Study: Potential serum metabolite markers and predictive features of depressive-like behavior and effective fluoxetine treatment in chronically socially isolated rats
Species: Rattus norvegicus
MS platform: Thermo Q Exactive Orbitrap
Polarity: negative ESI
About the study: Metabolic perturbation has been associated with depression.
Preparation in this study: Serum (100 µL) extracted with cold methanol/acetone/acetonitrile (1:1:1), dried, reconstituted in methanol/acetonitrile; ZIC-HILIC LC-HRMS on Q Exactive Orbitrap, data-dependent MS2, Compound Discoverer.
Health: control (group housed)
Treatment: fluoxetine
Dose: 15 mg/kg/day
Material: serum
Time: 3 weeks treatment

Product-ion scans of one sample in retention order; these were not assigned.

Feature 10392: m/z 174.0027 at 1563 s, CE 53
pk 60.9782 11 / pk 61.9882 100 / pk 77.9952 12 / pk 88.1240 12 /
pk 146.0881 12

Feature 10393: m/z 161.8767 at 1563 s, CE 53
pk 53.5442 54 / pk 54.2252 45 / pk 60.1188 64 / pk 143.8499 76 /
pk 143.8663 100

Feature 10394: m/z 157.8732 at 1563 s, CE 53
pk 52.7560 12 / pk 53.4971 14 / pk 57.9756 100 / pk 62.3515 16 /
pk 66.4131 16 / pk 67.1722 16 / pk 87.6188 19 / pk 110.8820 20 /
pk 155.6356 18 / pk 157.8732 29

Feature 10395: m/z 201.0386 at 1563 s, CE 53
pk 75.9977 48 / pk 89.0249 100 / pk 91.9737 67 / pk 127.9439 42

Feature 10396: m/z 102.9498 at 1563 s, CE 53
pk 57.0345 58 / pk 59.0138 100 / pk 73.0297 48

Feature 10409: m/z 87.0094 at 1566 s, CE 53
pk 80.3301 40 / pk 87.0093 100

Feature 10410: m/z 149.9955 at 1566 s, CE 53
pk 53.9271 86 / pk 114.1014 68 / pk 143.1173 89 / pk 149.9954 100

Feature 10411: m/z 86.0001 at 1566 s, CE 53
pk 51.9317 24 / pk 61.4480 28 / pk 71.3034 35 / pk 80.2978 34 /
pk 81.9839 31 / pk 86.0003 100

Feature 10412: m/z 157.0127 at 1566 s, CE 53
pk 53.3031 22 / pk 85.6826 22 / pk 89.0251 100 / pk 95.9816 25 /
pk 97.7403 26

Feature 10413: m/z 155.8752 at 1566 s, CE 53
pk 57.9755 100 / pk 139.9660 18 / pk 155.8750 17

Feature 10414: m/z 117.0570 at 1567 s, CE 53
pk 70.8800 29 / pk 71.0503 41 / pk 99.9268 100 / pk 113.8716 31

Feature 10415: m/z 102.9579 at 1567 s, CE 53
pk 57.0345 27 / pk 59.0137 100 / pk 63.0678 21 / pk 73.0297 57

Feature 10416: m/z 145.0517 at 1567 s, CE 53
pk 54.8574 78 / pk 55.7611 74 / pk 57.5246 73 / pk 101.0621 100 /
pk 119.4047 84 / pk 133.4073 90

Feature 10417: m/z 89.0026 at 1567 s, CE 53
pk 71.0139 100 / pk 87.0095 67

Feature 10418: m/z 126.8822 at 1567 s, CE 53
pk 67.6268 16 / pk 73.2297 15 / pk 82.9467 100 / pk 112.6655 17

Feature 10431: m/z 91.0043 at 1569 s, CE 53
pk 53.7603 100 / pk 54.1972 87

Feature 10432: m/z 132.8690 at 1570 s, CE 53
pk 56.9612 8 / pk 75.0303 9 / pk 91.9733 10 / pk 132.8693 100

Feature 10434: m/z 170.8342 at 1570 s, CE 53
pk 51.2617 30 / pk 54.3210 32 / pk 64.2323 36 / pk 66.8655 44 /
pk 99.5587 36 / pk 104.3613 38 / pk 110.6360 39 / pk 113.5760 43 /
pk 170.8340 100

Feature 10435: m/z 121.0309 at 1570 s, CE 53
pk 61.9883 100 / pk 94.0303 45 / pk 100.8816 41 / pk 104.8881 41 /
pk 116.1208 39

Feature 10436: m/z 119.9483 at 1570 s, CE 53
pk 60.9241 12 / pk 61.0643 13 / pk 61.9882 100 / pk 93.9024 12 /
pk 113.0251 11

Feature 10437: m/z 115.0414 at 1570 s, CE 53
pk 51.3530 72 / pk 53.4441 71 / pk 54.9300 78 / pk 57.3450 70 /
pk 57.6738 82 / pk 68.3894 71 / pk 80.0773 100 / pk 84.9604 78 /
pk 85.1606 94

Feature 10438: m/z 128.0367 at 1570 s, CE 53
pk 52.6296 47 / pk 54.8017 44 / pk 67.4871 42 / pk 75.7874 50 /
pk 76.8184 61 / pk 77.6894 48 / pk 84.6714 48 / pk 87.4189 47 /
pk 91.9751 50 / pk 123.8381 56 / pk 128.0365 100

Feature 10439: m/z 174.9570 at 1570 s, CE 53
pk 65.1189 60 / pk 83.7281 63 / pk 98.9787 54 / pk 117.8074 61 /
pk 119.4290 63 / pk 130.8959 58 / pk 146.9622 100 / pk 149.5462 53

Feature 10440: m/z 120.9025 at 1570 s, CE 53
pk 52.4459 78 / pk 54.3914 84 / pk 56.2483 79 / pk 64.9023 100 /
pk 67.3585 82

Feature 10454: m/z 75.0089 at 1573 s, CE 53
pk 53.5030 8 / pk 57.8034 9 / pk 75.0090 100

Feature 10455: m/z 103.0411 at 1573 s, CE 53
pk 57.0344 73 / pk 59.0138 100 / pk 73.0297 39 / pk 103.0414 53

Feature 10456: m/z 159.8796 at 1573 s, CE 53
pk 51.3918 46 / pk 57.9756 70 / pk 104.3836 66 / pk 141.8694 100 /
pk 159.8798 93

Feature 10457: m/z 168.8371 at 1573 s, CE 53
pk 51.0590 45 / pk 54.2318 57 / pk 59.8430 55 / pk 63.0666 55 /
pk 137.7092 66 / pk 138.4384 74 / pk 168.8374 100

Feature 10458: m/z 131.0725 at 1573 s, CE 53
pk 50.0731 66 / pk 50.6384 57 / pk 56.0778 56 / pk 65.7666 49 /
pk 68.2025 56 / pk 68.6990 69 / pk 69.1537 57 / pk 72.3190 56 /
pk 84.5736 75 / pk 85.0665 100 / pk 89.5908 74 / pk 100.4007 69 /
pk 100.6796 72 / pk 106.5977 76 / pk 119.3742 68

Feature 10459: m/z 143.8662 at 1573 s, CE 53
pk 70.7408 100 / pk 84.0737 92 / pk 94.8001 96

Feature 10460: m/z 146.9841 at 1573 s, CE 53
pk 60.9097 3 / pk 61.9883 100 / pk 65.0173 3 / pk 89.0249 4 /
pk 108.9114 3

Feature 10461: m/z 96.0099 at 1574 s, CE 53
pk 58.7212 38 / pk 64.5127 43 / pk 65.2866 39 / pk 68.0141 100 /
pk 85.9841 45 / pk 96.0095 67

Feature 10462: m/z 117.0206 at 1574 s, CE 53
pk 62.9558 19 / pk 71.0509 25 / pk 99.9269 100

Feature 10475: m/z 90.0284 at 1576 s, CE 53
pk 60.3929 9 / pk 68.3346 9 / pk 77.4768 9 / pk 81.4483 8 /
pk 90.0284 100

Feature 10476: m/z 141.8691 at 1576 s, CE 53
pk 50.3298 75 / pk 52.8218 65 / pk 88.8786 93 / pk 99.4934 87 /
pk 110.4639 89 / pk 129.3642 100

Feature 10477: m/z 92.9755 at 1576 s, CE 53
pk 65.0146 100

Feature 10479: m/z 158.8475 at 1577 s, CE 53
pk 52.5072 71 / pk 54.7855 69 / pk 127.3424 91 / pk 156.2114 74 /
pk 158.8476 100

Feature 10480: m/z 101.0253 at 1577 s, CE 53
pk 55.5933 100 / pk 60.0243 86 / pk 93.6975 88

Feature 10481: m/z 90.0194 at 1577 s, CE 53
pk 54.1880 89 / pk 57.4248 93 / pk 63.2593 90 / pk 68.4823 100 /
pk 71.1036 95

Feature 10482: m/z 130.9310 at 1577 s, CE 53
pk 55.5608 86 / pk 64.0934 87 / pk 66.1559 99 / pk 66.2704 100 /
pk 66.4531 92 / pk 75.8303 96

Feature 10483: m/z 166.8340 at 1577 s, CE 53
pk 54.5073 60 / pk 72.5748 70 / pk 90.4304 64 / pk 91.9745 100 /
pk 92.3286 83 / pk 111.9174 66

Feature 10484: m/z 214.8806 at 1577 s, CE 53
pk 52.8703 66 / pk 56.7461 58 / pk 61.9884 94 / pk 75.5417 61 /
pk 90.3209 66 / pk 98.2348 74 / pk 106.2014 69 / pk 122.8566 72 /
pk 122.8956 100 / pk 191.5320 74

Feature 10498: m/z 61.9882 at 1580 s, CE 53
pk 61.9882 100

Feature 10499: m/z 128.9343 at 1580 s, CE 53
pk 58.7403 52 / pk 66.5910 45 / pk 70.0548 48 / pk 76.3362 40 /
pk 84.9438 100 / pk 104.2055 50 / pk 109.4503 46

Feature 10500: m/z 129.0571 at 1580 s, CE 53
pk 57.7349 37 / pk 63.3816 29 / pk 69.9120 32 / pk 70.2175 32 /
pk 84.9437 100 / pk 85.7940 36 / pk 120.4905 36

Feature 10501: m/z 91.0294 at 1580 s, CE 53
pk 51.1212 73 / pk 51.6149 76 / pk 60.5774 78 / pk 91.0294 100

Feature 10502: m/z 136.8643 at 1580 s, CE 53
pk 64.5645 25 / pk 93.0352 67 / pk 119.3431 23 / pk 136.8641 100

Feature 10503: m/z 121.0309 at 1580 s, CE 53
pk 50.0653 14 / pk 57.0076 13 / pk 104.0644 17 / pk 121.0310 100

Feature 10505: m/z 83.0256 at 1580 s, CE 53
pk 58.4678 43 / pk 60.6890 34 / pk 68.2529 37 / pk 76.7044 39 /
pk 76.9318 39 / pk 83.0254 100

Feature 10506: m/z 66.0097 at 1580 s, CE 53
pk 51.9711 6 / pk 53.8348 6 / pk 55.4229 5 / pk 61.2453 6 /
pk 63.6981 6 / pk 66.0098 100

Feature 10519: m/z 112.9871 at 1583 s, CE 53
pk 54.0044 5 / pk 63.9787 6 / pk 68.9958 100 / pk 70.0483 5

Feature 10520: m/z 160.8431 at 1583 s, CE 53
pk 50.3808 2 / pk 53.0347 2 / pk 55.1632 2 / pk 62.5626 3 /
pk 66.1511 2 / pk 68.3192 2 / pk 79.3638 3 / pk 160.8434 100

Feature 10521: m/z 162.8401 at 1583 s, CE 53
pk 52.3774 3 / pk 56.6935 3 / pk 66.8045 3 / pk 72.4759 4 /
pk 92.4382 4 / pk 100.7594 3 / pk 104.9194 4 / pk 106.5549 3 /
pk 138.8529 4 / pk 149.3107 4 / pk 162.8403 100

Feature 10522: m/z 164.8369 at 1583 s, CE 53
pk 53.8454 10 / pk 58.4248 12 / pk 74.7926 11 / pk 92.2339 12 /
pk 161.2892 14 / pk 164.8368 100

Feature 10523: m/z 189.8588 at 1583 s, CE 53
pk 56.9792 11 / pk 61.9882 100 / pk 91.9755 24 / pk 143.8660 88 /
pk 161.8768 74 / pk 177.9973 16

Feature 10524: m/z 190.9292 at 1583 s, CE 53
pk 55.4443 56 / pk 68.5039 70 / pk 69.0938 64 / pk 102.9497 100 /
pk 130.7905 71

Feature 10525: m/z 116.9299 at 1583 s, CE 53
pk 67.2378 26 / pk 70.7613 25 / pk 86.4573 33 / pk 99.9269 100 /
pk 116.9300 70

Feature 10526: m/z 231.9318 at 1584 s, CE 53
pk 58.0382 85 / pk 82.1861 84 / pk 101.2265 98 / pk 111.6329 97 /
pk 117.9946 100

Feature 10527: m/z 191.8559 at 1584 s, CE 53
pk 59.9576 72 / pk 64.5943 80 / pk 82.1175 93 / pk 93.2594 86 /
pk 97.7777 97 / pk 145.8632 100 / pk 147.5339 79

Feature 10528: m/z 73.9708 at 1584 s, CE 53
pk 53.8840 81 / pk 57.0244 84 / pk 68.4850 100

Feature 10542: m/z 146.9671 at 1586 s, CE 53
pk 56.1513 3 / pk 61.9883 100 / pk 62.2847 3 / pk 71.5198 3 /
pk 74.9561 3 / pk 75.1881 3 / pk 79.3657 4 / pk 87.5633 3 /
pk 89.0250 5

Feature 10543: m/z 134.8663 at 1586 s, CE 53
pk 59.0822 8 / pk 70.6739 8 / pk 89.2030 10 / pk 99.1980 9 /
pk 110.1248 9 / pk 134.8668 100

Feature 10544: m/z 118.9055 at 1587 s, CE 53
pk 53.5451 100 / pk 66.2053 80
